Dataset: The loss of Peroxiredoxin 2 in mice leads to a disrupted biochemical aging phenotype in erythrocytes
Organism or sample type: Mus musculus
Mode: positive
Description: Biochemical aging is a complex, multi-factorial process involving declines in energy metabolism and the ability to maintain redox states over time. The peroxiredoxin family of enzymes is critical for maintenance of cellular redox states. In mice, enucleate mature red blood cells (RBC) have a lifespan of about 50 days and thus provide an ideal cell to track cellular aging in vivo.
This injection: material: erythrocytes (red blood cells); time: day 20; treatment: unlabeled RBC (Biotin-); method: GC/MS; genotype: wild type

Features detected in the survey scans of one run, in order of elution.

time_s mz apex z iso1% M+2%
836 69.2 7.0e4 - - -
836 299.2 1.5e5 1 27 -
836 190.5 6.2e4 - - -
836 429.4 7.0e4 - - -
837 267.0 1.1e5 - - -
837 59.1 7.5e4 - - -
837 340.5 7.5e4 - - -
837 119.1 7.4e4 - - -
838 281.5 1.1e5 - - -
838 206.3 1.5e5 - - -
838 355.1 9.8e4 - - -
838 343.1 7.8e4 - - -
838 265.3 6.7e4 - - -
838 204.5 6.5e4 - - -
839 146.5 1.3e5 - - -
839 71.6 6.8e4 - - -
839 249.2 6.4e4 - - -
839 135.1 6.9e4 - - -
839 325.0 1.2e5 - - -
840 429.1 8.9e4 - - -
840 96.5 8.0e4 - - -
840 342.1 1.3e5 - - -
840 253.0 7.4e4 1 28 -
841 192.0 6.7e4 - - -
841 191.1 1.3e5 - - -
841 132.8 1.4e5 - - -
841 72.5 3.1e5 - - -
842 133.3 9.9e4 - - -
842 119.0 8.2e4 - - -
842 149.1 7.1e4 - - -
842 177.0 9.0e4 - - -
842 95.6 8.9e4 - - -
843 204.1 7.1e4 - - -
843 205.8 8.5e4 - - -
843 325.1 1.1e5 - - -
843 190.8 1.0e5 - - -
843 280.2 7.8e4 - - -
843 131.2 8.8e4 - - -
843 59.1 6.6e4 - - -
844 327.0 1.1e5 - - -
844 96.9 7.0e4 - - -
845 55.1 7.6e4 - - -
845 299.2 1.1e5 - - -
845 205.1 9.5e4 - - -
845 66.0 6.3e4 - - -
846 192.2 9.2e4 - - -
846 132.3 8.9e4 - - -
846 93.0 6.5e4 - - -
846 342.9 9.6e4 - - -
846 283.2 1.0e5 - - -
846 340.2 6.5e4 - - -
847 192.8 1.3e5 - - -
847 267.1 1.0e5 1 24 -
848 280.4 8.0e4 - - -
848 279.8 6.9e4 - - -
848 401.0 6.8e4 - - -
848 340.5 8.6e4 - - -
848 132.2 7.0e4 - - -
848 205.6 1.2e5 - - -
848 132.7 1.1e5 - - -
849 149.1 8.1e4 - - -
849 204.2 8.9e4 - - -
849 299.1 1.1e5 - - -
849 343.1 7.9e4 - - -
850 206.2 2.0e5 - - -
850 145.5 8.1e4 - - -
850 69.1 8.0e4 - - -
850 145.1 6.3e4 - - -
850 204.6 8.0e4 - - -
850 326.1 7.6e4 - - -
850 95.2 6.6e4 - - -
851 131.1 7.6e4 - - -
851 119.1 7.0e4 - - -
851 355.1 1.2e5 - - -
851 221.2 1.3e5 1 25 -
851 252.9 6.6e4 - - -
852 117.1 1.0e5 - - -
852 118.8 6.4e4 - - -
852 72.3 1.7e5 - - -
853 178.1 6.4e4 - - -
853 163.1 7.1e4 - - -
853 95.1 6.5e4 - - -
854 135.0 1.0e5 - - -
854 148.4 1.0e5 - - -
854 95.5 1.0e5 - - -
854 415.1 6.9e4 - - -
854 298.6 6.3e4 - - -
854 131.6 6.4e4 - - -
855 205.5 1.1e5 - - -
855 204.2 6.9e4 - - -
855 340.3 6.4e4 - - -
855 97.0 7.6e4 - - -
855 177.1 8.2e4 - - -
855 343.1 7.5e4 - - -
855 298.7 7.1e4 - - -
856 326.1 6.3e4 - - -
856 283.1 1.4e5 - - -
856 72.4 3.0e5 - - -
856 205.1 1.5e5 - - -
857 428.4 6.7e4 - - -
857 131.2 6.7e4 - - -
857 222.3 8.4e4 - - -
857 55.1 6.9e4 - - -
857 57.1 6.4e4 - - -
857 415.1 7.1e4 - - -
858 340.6 1.7e5 - - -
858 176.9 7.8e4 - - -
858 93.1 6.9e4 - - -
858 190.1 6.6e4 - - -
858 145.2 7.7e4 - - -
858 340.1 7.2e4 - - -
858 149.1 9.0e4 - - -
859 133.1 2.3e5 - - -
859 328.2 7.0e4 - - -
859 325.0 1.9e5 - - -
859 280.3 1.0e5 - - -
859 429.4 7.2e4 - - -
859 59.2 1.0e5 - - -
859 97.0 7.7e4 - - -
859 266.5 7.0e4 - - -
859 128.8 7.9e4 - - -
859 343.2 7.8e4 - - -
860 146.6 1.6e5 - - -
860 415.1 8.9e4 1 30 -
860 324.5 7.0e4 - - -
860 190.6 8.1e4 - - -
861 206.4 2.6e5 - - -
861 103.1 6.7e4 - - -
861 197.0 6.7e4 - - -
861 77.0 1.3e5 - - -
861 162.7 6.3e4 - - -
861 300.2 6.4e4 1 33 -
862 96.1 1.9e5 - - -
862 431.1 9.5e4 - - -
862 177.0 7.1e4 - - -
862 146.3 6.4e4 - - -
862 222.1 6.4e4 - - -
862 299.2 1.3e5 - - -
862 204.7 1.2e5 - - -
862 72.1 1.6e5 - - -
863 283.1 1.6e5 - - -
863 326.0 8.9e4 - - -
863 206.2 2.3e5 - - -
863 324.2 7.0e4 - - -
863 280.1 1.1e5 - - -
863 135.1 1.0e5 - - -
863 129.1 9.9e4 - - -
864 340.3 7.9e4 - - -
864 343.3 7.5e4 - - -
864 204.2 1.1e5 - - -
864 148.1 1.1e5 - - -
864 428.7 1.1e5 - - -
864 315.0 8.8e4 - - -
864 86.8 6.6e4 - - -
864 280.5 1.7e5 - - -
864 211.1 1.0e5 - - -
864 190.3 8.3e4 - - -
864 230.2 6.4e4 - - -
864 401.1 6.2e4 - - -
864 161.1 7.7e4 - - -
865 131.1 6.6e4 - - -
865 115.0 6.2e4 - - -
865 133.0 2.2e5 - - -
865 205.7 1.4e5 - - -
865 326.6 8.8e4 - - -
865 55.1 8.7e4 - - -
865 223.1 8.3e4 - - -
865 129.1 6.4e4 - - -
866 190.6 1.5e5 - - -
866 149.2 8.8e4 - - -
866 251.0 6.8e4 - - -
866 162.9 6.8e4 - - -
866 103.1 6.3e4 - - -
866 355.1 1.3e5 - - -
866 210.0 8.4e4 - - -
866 265.2 8.0e4 - - -
866 328.0 6.9e4 1 36 27
867 269.1 7.3e4 - - -
867 265.1 1.1e5 - - -
867 96.7 9.0e4 - - -
867 146.3 8.8e4 - - -
867 74.1 1.5e5 - - -
867 95.2 7.2e4 - - -
868 72.2 1.9e5 - - -
868 356.1 7.2e4 - - -
868 118.5 6.8e4 - - -
868 220.3 6.2e4 - - -
868 221.1 1.9e5 - - -
868 97.2 7.6e4 - - -
868 129.0 1.0e5 - - -
868 204.7 8.5e4 - - -
868 211.1 6.6e4 - - -
869 206.2 2.8e5 - - -
869 163.1 9.1e4 - - -
869 133.2 1.5e5 - - -
869 325.0 1.4e5 - - -
869 92.9 8.5e4 - - -
869 57.1 7.0e4 - - -
869 105.0 6.2e4 - - -
870 415.1 6.7e4 - - -
870 430.2 6.2e4 - - -
870 267.1 1.4e5 - - -
871 266.2 8.0e4 - - -
871 339.6 7.7e4 - - -
871 190.6 9.4e4 - - -
871 206.5 2.6e5 - - -
872 222.0 6.5e4 - - -
872 326.0 7.7e4 - - -
872 340.5 1.5e5 - - -
872 339.4 6.7e4 - - -
873 201.3 7.2e4 - - -
873 280.2 8.4e4 - - -
873 279.4 7.2e4 - - -
873 78.2 7.0e4 - - -
873 95.4 6.8e4 - - -
874 355.1 1.1e5 - - -
874 428.8 6.5e4 - - -
874 95.0 7.7e4 - - -
874 400.9 9.4e4 1 27 -
874 342.8 8.3e4 - - -
874 356.1 6.7e4 - - -
874 325.4 6.3e4 - - -
875 205.2 1.5e5 - - -
875 357.0 6.4e4 - - -
875 354.8 1.2e5 - - -
875 355.3 1.2e5 - - -
875 176.8 6.9e4 - - -
876 339.9 6.7e4 - - -
876 430.2 8.9e4 - - -
876 145.1 6.3e4 - - -
877 72.0 1.4e5 - - -
877 431.1 7.0e4 - - -
877 354.4 6.2e4 - - -
877 248.9 6.7e4 - - -
877 78.0 6.7e4 - - -
877 284.2 6.3e4 - - -
878 178.3 7.3e4 - - -
878 205.8 2.3e5 - - -
878 96.3 2.2e5 - - -
878 399.2 7.0e4 - - -
879 147.7 1.2e5 - - -
879 81.2 1.1e5 - - -
879 218.9 6.3e4 - - -
879 129.1 1.2e5 - - -
879 103.0 1.1e5 - - -
879 130.4 1.1e5 - - -
879 149.1 1.1e5 - - -
879 134.1 2.8e5 - - -
879 204.3 2.0e5 - - -
879 177.0 1.8e5 - - -
879 105.1 1.8e5 - - -
879 55.1 1.2e5 - - -
879 132.1 1.1e5 - - -
879 217.2 1.1e5 - - -
879 190.3 1.0e5 - - -
879 220.2 7.9e4 - - -
879 77.1 7.7e4 - - -
879 118.1 6.7e4 - - -
879 79.1 6.6e4 - - -
879 91.1 6.4e4 - - -
879 119.3 2.0e5 - - -
879 265.1 1.3e5 - - -
880 354.9 1.7e5 1 31 -
880 251.1 1.1e5 - - -
880 116.7 6.3e4 - - -
881 72.0 9.0e4 - - -
881 269.1 8.2e4 - - -
881 280.2 9.7e4 - - -
882 268.2 1.0e5 - - -
883 140.2 2.4e5 - - -
883 463.9 2.0e5 - - -
883 222.3 2.0e5 - - -
883 356.8 1.4e5 - - -
883 62.1 8.2e4 - - -
883 432.7 6.8e4 - - -
883 451.1 6.3e4 - - -
883 178.2 3.1e5 - - -
883 357.8 3.0e5 - - -
883 100.1 2.6e5 - - -
883 87.1 1.5e5 - - -
883 448.4 1.5e5 - - -
883 270.6 8.9e4 - - -
883 371.1 8.4e4 - - -
883 279.4 7.9e4 - - -
883 290.3 7.8e4 - - -
883 462.5 7.4e4 - - -
883 309.2 7.3e4 - - -
883 291.3 7.1e4 - - -
883 114.1 3.0e5 - - -
883 180.2 2.1e5 - - -
883 350.7 1.6e5 - - -
883 60.0 1.3e5 - - -
883 250.3 1.2e5 - - -
883 102.2 1.2e5 - - -
883 288.3 1.1e5 - - -
883 239.8 1.1e5 - - -
883 431.2 9.4e4 - - -
883 346.3 9.3e4 - - -
883 316.4 9.2e4 - - -
883 295.2 8.8e4 - - -
883 357.4 8.5e4 - - -
883 447.4 7.9e4 - - -
883 236.6 7.7e4 - - -
883 266.5 6.8e4 - - -
883 336.2 6.8e4 - - -
883 434.4 6.5e4 - - -
883 403.2 6.4e4 1 29 -
883 286.0 6.2e4 - - -
883 168.2 3.0e5 - - -
883 211.2 3.0e5 - - -
883 184.3 3.0e5 - - -
883 312.4 2.6e5 - - -
883 243.1 2.5e5 - - -
883 324.3 2.5e5 - - -
883 235.2 2.4e5 - - -
883 287.4 2.3e5 - - -
883 297.4 1.9e5 - - -
883 456.3 1.6e5 - - -
883 242.2 1.5e5 - - -
883 60.2 1.3e5 - - -
883 364.5 1.3e5 - - -
883 345.3 1.2e5 1 38 -
883 236.2 1.1e5 - - -
883 89.8 1.0e5 - - -
883 348.4 8.7e4 - - -
883 416.3 7.8e4 - - -
883 237.2 6.6e4 - - -
883 225.9 6.3e4 - - -
884 244.5 2.9e5 - - -
884 212.3 2.9e5 - - -
884 89.2 2.7e5 - - -
884 351.2 2.6e5 - - -
884 210.2 2.6e5 - - -
884 363.8 2.6e5 1 33 -
884 253.0 2.4e5 - - -
884 303.3 2.4e5 1 20 19
884 365.5 2.3e5 - - -
884 239.1 2.2e5 - - -
884 315.3 2.2e5 - - -
884 300.4 2.1e5 - - -
884 297.1 2.1e5 - - -
884 429.1 2.0e5 - - -
884 65.1 2.0e5 - - -
884 284.3 1.9e5 - - -
884 226.3 1.9e5 - - -
884 323.6 1.8e5 - - -
884 298.6 1.7e5 - - -
884 269.3 1.7e5 - - -
884 272.3 1.7e5 - - -
884 225.3 1.6e5 - - -
884 88.6 1.6e5 - - -
884 285.2 1.5e5 - - -
884 271.3 1.4e5 - - -
884 289.3 1.4e5 - - -
884 258.1 1.4e5 - - -
884 430.3 1.3e5 - - -
884 251.2 1.3e5 - - -
884 223.2 1.2e5 - - -
884 344.7 1.2e5 - - -
884 286.5 1.2e5 - - -
884 251.9 1.2e5 - - -
884 320.9 1.1e5 - - -
884 349.3 1.0e5 - - -
884 362.1 1.0e5 - - -
884 363.1 1.0e5 - - -
884 442.4 9.7e4 - - -
884 317.3 9.3e4 - - -
884 401.2 9.3e4 1 40 -
884 350.1 9.0e4 - - -
884 238.3 8.6e4 - - -
884 87.9 8.5e4 - - -
884 224.3 7.5e4 - - -
884 337.5 7.3e4 - - -
884 425.4 7.2e4 - - -
884 253.4 2.2e5 - - -
884 280.5 1.7e5 - - -
884 339.6 1.6e5 - - -
884 323.0 1.1e5 - - -
884 441.8 1.1e5 - - -
884 278.9 8.7e4 - - -
884 240.2 8.2e4 - - -
884 64.3 6.3e4 - - -
884 266.1 7.5e4 - - -
885 156.8 9.7e4 - - -
885 143.4 9.5e4 - - -
885 128.4 1.5e5 - - -
885 203.8 6.9e4 - - -
885 415.1 1.1e5 1 37 -
885 279.8 8.4e4 - - -
885 354.2 6.6e4 - - -
885 108.9 8.9e4 - - -
885 115.3 6.4e4 - - -
885 312.9 6.3e4 - - -
886 148.8 9.9e4 - - -
886 83.3 6.5e4 - - -
886 161.4 9.3e4 - - -
886 356.2 8.6e4 - - -
886 145.5 1.2e5 - - -
886 105.3 1.2e5 - - -
887 220.8 9.3e4 - - -
